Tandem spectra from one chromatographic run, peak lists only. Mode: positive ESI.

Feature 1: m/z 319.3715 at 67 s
137.178 3
161.008 6
164.997 9
175.073 4
186.959 7
190.037 5
203.007 4
204.981 11
215.044 4
216.014 5
217.062 15
218.043 4
231.019 39
231.836 4
248.985 24
255.084 4
257.099 5
258.147 3
265.236 8
267.029 20
268.105 3
283.075 90
283.227 11
284.141 12
290.091 7
301.066 100
302.153 22
303.084 3

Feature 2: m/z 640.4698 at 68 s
196.080 100
214.148 51
253.116 27
313.991 19
380.397 17
397.272 13
427.226 32
428.289 12
527.369 60
535.205 29
562.898 10
567.184 25
575.241 23
579.084 12
579.585 18
592.922 12
593.651 13
598.959 11
600.741 16
605.460 13
607.773 17
610.774 22
612.023 18
613.366 16
615.366 14
620.303 15
624.083 11
636.519 16

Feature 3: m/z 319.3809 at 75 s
120.053 4
185.085 6
201.028 7
203.029 14
205.217 8
206.959 3
217.043 6
220.993 7
231.036 28
240.991 4
241.990 5
247.022 5
248.971 14
249.227 3
255.116 10
257.050 8
265.174 20
265.834 4
267.016 13
268.084 4
273.116 6
283.083 92
284.082 12
291.241 3
300.229 4
301.109 100
302.039 10
308.210 4

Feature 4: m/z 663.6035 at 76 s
259.178 6
292.713 4
332.001 4
336.130 12
337.329 4
416.334 5
495.185 15
495.426 7
496.269 23
527.071 4
549.269 11
550.297 4
551.233 100
552.324 25
553.000 7
553.262 9
599.944 4
607.277 100
607.499 9
608.321 28
617.062 6
617.250 4
624.897 4
629.085 5
639.865 4
645.154 5
645.340 3
645.814 7

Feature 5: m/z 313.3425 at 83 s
109.090 30
123.113 59
138.959 17
151.058 36
153.022 61
161.207 12
165.060 12
173.023 16
187.022 52
205.021 19
211.897 15
213.209 24
223.116 21
227.209 24
245.740 16
251.113 34
252.115 13
253.178 17
257.163 55
259.053 20
267.053 15
277.163 74
288.709 15
295.207 39
295.844 15
296.256 100
297.027 49
310.115 11

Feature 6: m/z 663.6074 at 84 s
217.053 4
334.141 9
335.155 8
336.139 8
419.991 5
449.187 5
456.155 6
477.990 6
495.275 37
496.238 13
497.399 9
520.866 6
549.230 11
551.288 78
551.737 7
552.267 64
598.900 8
600.034 8
602.177 5
605.960 7
607.308 100
608.276 19
609.300 5
617.149 4
621.331 6
627.651 6
645.211 6
646.209 6

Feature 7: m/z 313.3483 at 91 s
109.083 100
123.043 63
135.147 25
137.178 27
137.959 13
148.147 19
149.053 67
197.070 28
199.020 16
215.020 12
223.022 30
224.928 48
227.108 65
239.022 40
249.119 58
251.178 56
254.928 27
256.001 49
257.197 74
268.209 49
268.990 16
269.183 20
271.053 48
277.053 48
294.061 97
295.053 32
296.048 66
296.312 88

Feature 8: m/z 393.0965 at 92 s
113.147 22
148.955 89
167.022 25
173.116 25
227.071 76
236.084 26
249.082 20
251.117 39
254.179 29
267.118 100
268.121 95
268.334 19
269.088 39
271.991 20
279.026 26
285.213 31
295.085 19
309.328 53
321.187 29
331.367 40
359.367 27
361.250 34
364.153 43
371.678 31
373.209 25
374.370 27
375.237 30
376.170 70

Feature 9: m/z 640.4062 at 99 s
195.147 15
196.083 100
214.141 65
309.868 16
310.074 26
379.366 13
384.116 24
427.132 41
442.181 39
443.180 13
505.334 24
513.053 17
517.866 27
526.979 25
527.226 24
544.521 13
550.959 26
574.584 13
577.897 27
578.731 15
592.929 31
593.955 16
594.430 16
606.585 13
611.741 18
612.266 59
621.729 14
623.053 23

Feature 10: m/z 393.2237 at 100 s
123.087 10
133.084 8
149.021 9
171.139 30
187.228 32
194.936 14
224.209 17
237.115 12
251.213 15
260.869 19
265.197 15
266.087 20
267.075 26
268.168 87
269.115 32
283.085 17
288.178 9
310.178 12
311.229 15
335.991 8
352.093 12
359.022 10
363.365 8
374.272 27
374.772 10
375.122 14
376.283 100
377.182 13

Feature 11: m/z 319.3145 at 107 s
133.053 3
161.022 3
165.097 3
175.052 4
188.928 5
217.052 3
219.022 4
231.042 26
232.165 8
233.053 3
237.147 3
239.053 5
249.013 19
254.986 10
256.084 5
257.150 5
258.084 4
261.991 7
265.058 6
267.033 8
274.928 3
275.279 4
283.089 71
284.063 14
295.928 3
300.181 3
301.092 100
302.117 9

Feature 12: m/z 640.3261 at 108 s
185.873 46
196.121 100
197.065 27
214.110 55
296.150 29
308.135 23
314.037 37
395.959 29
397.088 25
430.897 37
434.023 21
441.522 22
445.147 29
456.272 24
473.991 22
501.053 37
527.289 35
546.991 31
576.951 32
581.616 30
600.397 28
604.136 33
605.794 25
616.584 30
621.554 20
622.556 33
623.941 41
624.088 35

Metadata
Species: Fungi
MS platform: amaZon X
Preparation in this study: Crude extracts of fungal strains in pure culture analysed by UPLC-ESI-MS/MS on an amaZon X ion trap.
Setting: root endosphere isolate
Material: crude extract of pure fungal culture
Method: UPLC-ESI-MS/MS, amaZon X
Study: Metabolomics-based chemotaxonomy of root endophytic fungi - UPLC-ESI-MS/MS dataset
